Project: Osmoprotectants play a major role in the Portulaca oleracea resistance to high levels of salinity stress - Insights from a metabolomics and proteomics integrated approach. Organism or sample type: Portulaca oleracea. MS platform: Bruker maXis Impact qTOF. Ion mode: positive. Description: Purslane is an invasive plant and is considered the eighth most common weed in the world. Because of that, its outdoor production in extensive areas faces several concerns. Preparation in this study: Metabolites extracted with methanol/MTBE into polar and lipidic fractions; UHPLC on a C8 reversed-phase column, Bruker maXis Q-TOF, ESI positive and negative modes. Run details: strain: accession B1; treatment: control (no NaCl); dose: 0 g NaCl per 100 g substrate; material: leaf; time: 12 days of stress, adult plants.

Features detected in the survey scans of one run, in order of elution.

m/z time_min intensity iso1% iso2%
558.248 9.61 8.4e2 - -
325.200 9.62 1.1e3 - -
299.258 9.62 9.2e2 - -
300.895 9.63 1.4e3 - -
1071.267 9.65 1.0e3 - -
874.965 9.66 8.9e2 - -
781.058 9.66 8.6e2 - -
359.318 9.66 8.2e2 - -
378.898 9.67 1.1e3 - -
299.161 9.67 8.6e2 - -
433.331 9.67 8.3e2 - -
524.865 9.67 8.2e2 - -
653.563 9.68 1.7e3 - -
654.566 9.68 1.2e3 - -
308.193 9.68 9.2e2 - -
758.551 9.68 9.2e2 - -
371.102 9.68 8.0e2 - -
489.805 9.69 1.7e3 - -
470.332 9.71 1.3e3 - -
471.794 9.72 1.3e3 - -
867.620 9.72 9.2e2 - -
654.331 9.74 8.5e2 - -
839.100 9.75 1.2e3 - -
924.510 9.76 1.2e3 - -
984.709 9.76 8.2e2 - -
620.576 9.76 1.9e3 - -
894.314 9.76 1.1e3 - -
868.122 9.76 1.1e3 - -
360.323 9.77 8.7e2 - -
923.507 9.78 1.8e3 - -
378.900 9.78 1.2e3 - -
907.533 9.79 1.7e3 66 -
856.681 9.79 1.0e3 - -
315.156 9.80 1.0e3 - -
816.595 9.80 7.9e2 - -
955.184 9.81 8.1e2 - -
681.492 9.83 1.0e3 - -
874.967 9.83 7.9e2 - -
810.080 9.85 1.1e3 - -
984.204 9.85 9.3e2 - -
778.568 9.85 8.3e2 - -
623.030 9.85 7.8e2 - -
371.102 9.86 9.6e2 - -
719.855 9.86 8.6e2 - -
505.853 9.86 8.3e2 - -
1222.987 9.86 8.1e2 - -
325.200 9.86 1.1e3 - -
621.579 9.87 1.0e3 - -
297.878 9.87 8.4e2 - -
531.850 9.88 1.4e3 - -
867.619 9.88 8.6e2 - -
777.898 9.88 7.8e2 - -
855.621 9.89 1.1e3 - -
681.161 9.89 1.0e3 - -
367.113 9.89 8.4e2 - -
758.884 9.90 1.2e3 - -
700.508 9.90 1.0e3 - -
495.833 9.90 9.3e2 - -
315.156 9.91 8.2e2 - -
433.331 9.91 9.3e2 - -
662.148 9.91 8.0e2 - -
1042.246 9.92 8.6e2 - -
522.597 9.92 8.2e2 - -
345.133 9.93 1.1e3 - -
397.271 9.94 1.0e3 - -
339.345 9.95 1.4e3 - -
861.656 9.96 8.8e2 - -
297.242 9.98 1.2e3 - -
720.189 9.98 1.0e3 - -
817.259 9.98 1.0e3 - -
664.462 9.98 1.0e3 - -
322.914 9.98 9.7e2 - -
306.893 10.00 1.0e3 - -
836.605 10.00 9.8e2 - -
896.640 10.00 9.5e2 - -
299.161 10.00 7.8e2 - -
300.929 10.01 9.4e2 - -
836.272 10.02 8.4e2 - -
797.579 10.03 1.2e3 - -
722.516 10.03 8.7e2 - -
371.101 10.04 1.0e3 - -
898.725 10.05 1.5e3 - -
838.597 10.05 1.0e3 - -
925.662 10.05 9.6e2 - -
471.794 10.06 1.9e3 - -
495.830 10.06 1.0e3 - -
310.201 10.09 1.0e3 - -
899.730 10.09 9.8e2 - -
359.316 10.09 9.4e2 - -
983.701 10.09 8.2e2 87 -
719.855 10.09 8.1e2 - -
1042.246 10.10 9.4e2 - -
700.508 10.11 8.8e2 - -
315.157 10.11 8.1e2 - -
721.531 10.11 1.1e3 - -
406.329 10.11 8.5e2 - -
662.148 10.11 7.8e2 - -
681.160 10.13 8.0e2 - -
324.153 10.14 9.8e2 - -
589.517 10.14 9.0e2 - -
623.031 10.15 9.0e2 - -
739.538 10.15 8.9e2 - -
489.805 10.16 1.8e3 - -
315.155 10.16 8.9e2 - -
505.853 10.16 8.9e2 - -
345.133 10.16 1.2e3 - -
855.621 10.16 9.9e2 - -
300.929 10.16 9.6e2 - -
299.161 10.16 7.8e2 - -
739.202 10.17 1.1e3 - -
550.627 10.17 9.4e2 - -
777.898 10.17 8.8e2 - -
722.524 10.17 8.2e2 - -
782.643 10.18 8.5e2 - -
1100.289 10.18 8.4e2 - -
739.871 10.19 8.1e2 - -
393.296 10.20 1.5e3 - -
874.968 10.20 1.1e3 - -
982.821 10.21 1.1e3 - -
371.100 10.21 9.0e2 - -
926.162 10.21 7.8e2 - -
809.577 10.21 1.4e3 - -
751.535 10.21 8.5e2 - -
367.114 10.22 9.6e2 - -
778.232 10.23 1.0e3 - -
1003.750 10.23 8.9e2 - -
371.228 10.23 8.0e2 - -
693.491 10.24 8.6e2 - -
797.914 10.25 1.2e3 - -
780.556 10.25 1.1e3 - -
855.621 10.25 8.1e2 - -
306.894 10.26 1.1e3 - -
430.912 10.26 9.8e2 75 -
810.080 10.26 9.3e2 - -
987.777 10.26 9.3e2 - -
1004.754 10.26 1.1e3 - -
492.838 10.26 8.1e2 - -
886.726 10.27 1.5e3 - -
353.266 10.28 1.1e3 - -
897.141 10.28 8.4e2 - -
984.204 10.29 1.0e3 - -
681.160 10.29 8.0e2 - -
531.851 10.30 1.1e3 - -
836.273 10.30 1.0e3 - -
438.378 10.30 8.7e2 - -
509.848 10.31 1.3e3 - -
887.728 10.31 9.0e2 - -
955.183 10.31 8.6e2 - -
495.832 10.31 8.0e2 - -
797.579 10.31 1.4e3 - -
681.829 10.31 9.4e2 - -
360.323 10.31 8.2e2 - -
589.531 10.33 1.3e3 - -
662.148 10.34 9.0e2 - -
839.102 10.34 8.1e2 - -
359.314 10.34 8.0e2 - -
654.332 10.35 9.6e2 - -
739.202 10.35 8.6e2 - -
606.508 10.36 9.1e2 - -
681.492 10.36 9.1e2 - -
817.261 10.36 8.1e2 - -
983.703 10.36 9.7e2 60 -
368.425 10.36 7.8e2 - -
549.539 10.37 1.3e3 - -
983.824 10.37 1.0e3 - -
290.183 10.37 9.1e2 - -
778.905 10.37 7.9e2 - -
777.898 10.39 9.2e2 - -
567.454 10.40 1.2e3 - -
868.121 10.40 1.0e3 - -
1012.724 10.40 8.1e2 - -
567.550 10.41 1.2e3 - -
623.031 10.41 1.2e3 - -
344.227 10.41 9.8e2 - -
758.551 10.41 9.1e2 100 -
378.900 10.41 8.7e2 - -
839.101 10.41 7.8e2 - -
424.896 10.42 1.0e3 - -
605.505 10.43 1.4e3 - -
836.273 10.43 8.2e2 - -
584.575 10.44 9.0e2 - -
371.228 10.44 8.5e2 - -
664.464 10.44 7.9e2 - -
816.927 10.45 9.5e2 - -
913.662 10.46 8.0e2 102 -
336.929 10.46 7.8e2 - -
700.842 10.46 1.0e3 - -
835.941 10.47 8.1e2 - -
661.814 10.48 1.1e3 - -
297.879 10.50 1.5e3 - -
778.231 10.50 1.2e3 - -
526.432 10.50 7.9e2 - -
799.636 10.51 9.1e2 - -
739.536 10.52 1.0e3 - -
720.527 10.54 8.4e2 - -
438.378 10.54 7.8e2 - -
897.142 10.55 1.1e3 - -
433.331 10.55 1.0e3 - -
549.406 10.55 9.4e2 - -
758.220 10.56 9.0e2 - -
